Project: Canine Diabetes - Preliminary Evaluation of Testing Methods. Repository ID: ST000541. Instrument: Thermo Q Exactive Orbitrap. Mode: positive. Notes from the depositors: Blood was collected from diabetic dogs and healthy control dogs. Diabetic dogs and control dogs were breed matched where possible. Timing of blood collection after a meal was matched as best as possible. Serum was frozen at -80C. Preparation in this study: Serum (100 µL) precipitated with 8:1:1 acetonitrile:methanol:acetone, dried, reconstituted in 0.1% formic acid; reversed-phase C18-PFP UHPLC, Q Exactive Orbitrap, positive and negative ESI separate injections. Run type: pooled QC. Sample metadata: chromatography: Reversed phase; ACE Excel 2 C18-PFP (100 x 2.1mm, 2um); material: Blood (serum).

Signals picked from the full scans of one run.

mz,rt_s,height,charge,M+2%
163.544,687,1.3e5,-,-
547.184,687,1.1e5,-,-
324.122,687,5.4e5,-,-
653.254,687,4.5e5,1,-
194.033,687,2.6e5,-,-
170.060,687,2.1e5,-,-
155.063,687,1.7e5,-,-
322.174,687,1.7e5,-,-
193.033,687,1.5e5,-,-
175.052,687,1.3e5,-,-
271.068,687,1.3e5,-,-
115.054,687,1.3e5,-,-
284.070,687,1.2e5,-,-
447.131,687,1.2e5,-,-
509.237,687,1.1e5,-,-
631.272,687,7.1e5,1,-
609.291,687,6.5e5,1,11
187.086,687,6.4e5,-,-
118.065,687,3.5e5,-,-
628.263,687,3.2e5,2,-
647.238,687,3.2e5,-,-
448.163,687,2.7e5,2,-
205.560,687,2.7e5,-,-
164.068,687,2.5e5,-,-
626.317,687,2.1e5,-,-
336.191,687,2.1e5,-,-
152.523,687,1.9e5,2,-
663.209,687,1.4e5,-,-
177.058,687,1.3e5,-,-
120.044,687,1.2e5,-,-
420.129,687,1.0e5,2,-
476.193,687,9.0e5,2,-
132.080,687,8.0e5,1,-
296.091,687,7.4e5,2,-
183.565,687,6.5e5,2,-
173.036,687,5.6e5,-,-
304.141,687,5.2e5,-,-
350.206,687,4.7e5,-,-
117.056,687,4.6e5,-,-
288.573,687,4.0e5,2,-
